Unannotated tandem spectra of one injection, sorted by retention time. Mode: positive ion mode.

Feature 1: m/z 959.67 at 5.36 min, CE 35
{941.2798, 100}

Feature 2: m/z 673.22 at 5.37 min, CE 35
{495.8668, 100}

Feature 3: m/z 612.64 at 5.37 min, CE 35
{380.7166, 100}

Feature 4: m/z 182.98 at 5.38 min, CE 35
{141.8302, 100},{159.7911, 3}

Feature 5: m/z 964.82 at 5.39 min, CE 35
{450.2812, 100}

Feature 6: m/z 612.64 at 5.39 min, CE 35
{471.1384, 33},{522.6092, 32},{526.2289, 100},{583.1973, 27},{594.0465, 19}

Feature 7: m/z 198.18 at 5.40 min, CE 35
{69.0141, 6},{83.0833, 5},{84.0103, 3},{95.0427, 6},{96.9907, 28},
{110.9910, 3},{120.9964, 4},{123.1062, 3},{124.8918, 7},{135.1176, 5},
{138.9528, 3},{142.0015, 5},{143.0423, 2},{151.8719, 4},{156.8683, 100},
{174.1835, 10},{179.8227, 11}

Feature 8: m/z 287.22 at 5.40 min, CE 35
{115.0697, 8},{162.8520, 3},{186.9911, 7},{198.8601, 20},{203.1182, 2},
{211.1253, 3},{213.2259, 7},{214.8971, 4},{222.9597, 4},{225.1445, 10},
{231.0118, 3},{241.1929, 5},{242.8463, 2},{245.8661, 100},{246.9939, 8},
{254.9688, 3},{259.2844, 4},{265.8474, 2},{266.8587, 2},{276.9496, 2}

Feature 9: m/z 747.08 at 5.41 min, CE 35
{527.4480, 43},{584.2562, 36},{682.9853, 78},{687.8525, 100},{705.4881, 16}

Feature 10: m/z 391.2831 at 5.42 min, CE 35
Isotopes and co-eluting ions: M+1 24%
{148.8521, 31},{166.9428, 33},{167.9455, 9},{261.9435, 30},{279.0864, 100},
{280.1188, 13},{363.2945, 35}

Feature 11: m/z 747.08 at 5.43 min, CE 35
{212.1526, 11},{423.1732, 37},{649.1960, 100},{667.5932, 11},{672.1566, 12},
{702.7939, 38},{705.5110, 55}

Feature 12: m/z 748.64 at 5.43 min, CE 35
{604.0817, 100},{700.0997, 85}

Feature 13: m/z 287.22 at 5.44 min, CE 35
{225.8418, 13},{240.9166, 2},{245.1251, 26},{245.9240, 100},{263.9630, 4},
{268.9189, 14},{272.1707, 2}

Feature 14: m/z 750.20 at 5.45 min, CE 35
{316.9531, 28},{340.6135, 100},{741.2076, 64}

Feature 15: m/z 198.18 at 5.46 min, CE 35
{70.9692, 13},{71.9020, 3},{78.8911, 4},{80.8683, 7},{82.9795, 21},
{85.9405, 5},{94.8614, 17},{96.9003, 18},{106.9816, 14},{111.1427, 25},
{114.0348, 15},{121.0593, 13},{123.9477, 3},{128.1105, 16},{135.0861, 4},
{137.0201, 9},{139.1227, 7},{142.0874, 14},{156.9233, 100},{163.1810, 14},
{167.9744, 3},{180.0358, 41}

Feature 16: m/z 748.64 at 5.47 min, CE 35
{334.3889, 19},{636.7093, 19},{679.5594, 15},{721.5633, 100},{728.0721, 94}

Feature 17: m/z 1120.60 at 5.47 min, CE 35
{831.8146, 100},{878.2190, 29},{969.9515, 33}

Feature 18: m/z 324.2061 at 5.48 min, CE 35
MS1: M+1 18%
{268.1684, 100}

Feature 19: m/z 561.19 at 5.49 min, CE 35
{483.3224, 19},{486.5511, 15},{514.4714, 16},{519.8246, 100},{529.4481, 29},
{533.7307, 16},{538.2668, 26},{543.1409, 86},{551.6575, 10}

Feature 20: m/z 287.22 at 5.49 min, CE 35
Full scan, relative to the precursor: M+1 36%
{121.1015, 24},{174.8283, 38},{198.8345, 43},{223.1256, 11},{227.0766, 100},
{231.2303, 32},{270.9319, 46}

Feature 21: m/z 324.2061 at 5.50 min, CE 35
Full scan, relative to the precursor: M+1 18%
{213.1618, 2},{268.1999, 22},{269.2393, 100},{307.1915, 2}

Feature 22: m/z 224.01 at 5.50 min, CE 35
{165.1376, 4},{175.0076, 3},{182.8914, 100},{188.2296, 2},{206.0110, 18},
{207.0925, 37},{218.8758, 2}

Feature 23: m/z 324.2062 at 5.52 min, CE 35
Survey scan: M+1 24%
{212.1962, 4},{268.1831, 100},{269.1813, 3},{278.2477, 2}

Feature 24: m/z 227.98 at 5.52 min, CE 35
{186.9214, 100}

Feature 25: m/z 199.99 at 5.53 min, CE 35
{158.9127, 100}

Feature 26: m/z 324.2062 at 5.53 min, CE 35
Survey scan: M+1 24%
{212.1456, 3},{268.1767, 22},{269.1579, 100},{309.9508, 2}

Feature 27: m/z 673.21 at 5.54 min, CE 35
{587.0486, 38},{595.6674, 100},{628.7824, 47},{656.3076, 69},{663.4070, 24}

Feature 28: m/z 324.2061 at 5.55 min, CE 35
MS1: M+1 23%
{212.1265, 3},{268.1236, 100}

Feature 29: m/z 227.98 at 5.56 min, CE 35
{186.8790, 100}

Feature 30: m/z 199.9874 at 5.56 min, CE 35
{158.9298, 100}

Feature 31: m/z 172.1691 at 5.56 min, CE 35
{130.8879, 100},{153.8686, 8},{162.9469, 2}

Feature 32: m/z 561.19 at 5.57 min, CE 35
{360.2920, 30},{477.3702, 16},{543.0059, 100}

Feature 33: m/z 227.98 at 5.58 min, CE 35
{186.8652, 100}

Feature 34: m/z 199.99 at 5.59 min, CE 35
{158.8978, 100}

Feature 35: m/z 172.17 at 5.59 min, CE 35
{112.1157, 2},{113.0763, 2},{130.8944, 100},{138.0381, 5},{151.1022, 10},
{153.9135, 7},{154.9897, 4}

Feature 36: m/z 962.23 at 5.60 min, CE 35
{784.7891, 36},{817.1556, 100}

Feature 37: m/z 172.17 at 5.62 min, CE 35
{112.8536, 4},{126.0763, 4},{130.9229, 100},{154.0571, 4}

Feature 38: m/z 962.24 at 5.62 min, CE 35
{491.2341, 100}

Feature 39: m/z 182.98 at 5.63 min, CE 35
{141.8376, 100}

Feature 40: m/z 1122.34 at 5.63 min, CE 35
{310.9651, 30},{496.6626, 11},{533.7075, 23},{537.2491, 80},{766.3054, 11},
{778.7037, 79},{878.1067, 95},{990.1733, 100},{991.0806, 31},{1067.8877, 18}

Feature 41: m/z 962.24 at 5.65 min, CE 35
{938.8596, 100}

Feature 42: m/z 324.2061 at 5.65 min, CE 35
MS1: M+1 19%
{213.0580, 3},{268.2146, 30},{269.1207, 100},{283.9794, 2}

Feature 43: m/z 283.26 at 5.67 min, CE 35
{97.0005, 4},{112.9687, 4},{115.9757, 2},{148.9709, 16},{170.8406, 5},
{187.1568, 3},{198.8962, 5},{213.2150, 9},{215.2100, 8},{225.2531, 8},
{236.9615, 4},{239.2874, 3},{241.7709, 100},{265.1491, 33}

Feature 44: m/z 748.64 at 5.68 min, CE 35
{382.9388, 51},{424.1370, 16},{585.6593, 100},{712.4902, 85}

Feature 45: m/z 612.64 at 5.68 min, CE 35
{357.0187, 100}

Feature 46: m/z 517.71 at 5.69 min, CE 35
{273.1137, 27},{474.0605, 100}

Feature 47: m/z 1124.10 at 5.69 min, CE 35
{871.0209, 100}

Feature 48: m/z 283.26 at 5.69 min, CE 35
{122.9820, 2},{133.0696, 2},{150.9471, 2},{157.0579, 2},{165.0813, 2},
{227.0095, 3},{237.0464, 3},{240.8079, 8},{241.8672, 100},{259.7867, 4},
{265.1818, 53}

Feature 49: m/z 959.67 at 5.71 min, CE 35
{428.8439, 17},{757.5803, 16},{925.9295, 100},{955.9183, 93}

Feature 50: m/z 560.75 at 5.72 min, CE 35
{378.9648, 40},{517.3585, 13},{552.3336, 100}

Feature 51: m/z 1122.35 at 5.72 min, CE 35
{299.0027, 7},{554.2007, 4},{766.9769, 8},{778.1183, 4},{849.8878, 3},
{877.7698, 4},{879.0059, 4},{890.1104, 49},{970.8574, 7},{990.0194, 100},
{990.8932, 16},{1056.2660, 7}

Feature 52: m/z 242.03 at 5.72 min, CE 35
{154.9886, 14},{172.0818, 5},{198.0596, 8},{200.9836, 100},{202.0546, 8},
{202.9684, 17},{210.0225, 7},{214.0006, 10},{223.2464, 8},{224.1633, 16},
{225.0082, 9},{230.1795, 29}

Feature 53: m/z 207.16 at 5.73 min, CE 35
{88.9688, 22},{118.9231, 3},{132.9996, 51},{144.9601, 35},{150.9875, 100},
{160.9166, 10},{163.0624, 7},{183.9090, 6},{188.9820, 17}

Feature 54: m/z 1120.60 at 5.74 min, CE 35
{1084.2356, 100}

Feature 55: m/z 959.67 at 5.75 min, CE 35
{648.9892, 17},{835.6166, 100},{852.5292, 4},{914.2827, 60},{922.7451, 45}

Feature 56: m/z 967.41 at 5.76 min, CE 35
{280.9445, 84},{804.7485, 100}

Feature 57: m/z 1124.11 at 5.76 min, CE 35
{430.4834, 100},{992.1680, 49}

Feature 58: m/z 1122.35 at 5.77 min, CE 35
{299.3199, 10},{455.1693, 6},{456.0168, 21},{566.0387, 6},{666.1588, 86},
{678.1099, 37},{735.8180, 26},{778.0900, 5},{877.9452, 64},{879.1282, 13},
{890.0490, 100},{891.1404, 19},{969.9813, 23},{990.0352, 65},{991.5369, 11},
{1087.7422, 25}

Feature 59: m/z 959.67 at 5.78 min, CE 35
{915.2822, 100}

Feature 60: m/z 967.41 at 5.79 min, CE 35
{263.5457, 100}

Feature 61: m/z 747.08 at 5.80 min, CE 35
{588.5440, 63},{634.2886, 22},{661.0094, 33},{667.6586, 8},{673.8212, 86},
{727.8337, 100}

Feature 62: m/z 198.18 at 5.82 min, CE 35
{68.9102, 35},{70.9764, 15},{79.0170, 16},{82.9909, 40},{84.8996, 3},
{95.0812, 9},{96.9520, 47},{110.8889, 41},{114.0295, 7},{121.0059, 48},
{125.1121, 12},{132.8710, 2},{152.1176, 8},{163.0797, 6},{180.0099, 100},
{181.1556, 23},{195.1306, 2}

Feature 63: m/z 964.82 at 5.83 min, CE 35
{406.4710, 10},{422.7166, 34},{551.9297, 26},{765.4206, 15},{911.3983, 73},
{949.9871, 100}

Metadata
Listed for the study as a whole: food metagenome, blank sample
Instrument: LTQ-FT (Thermo Fisher Scientific)
Run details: organism: food metagenome; food: Pork hum
Title: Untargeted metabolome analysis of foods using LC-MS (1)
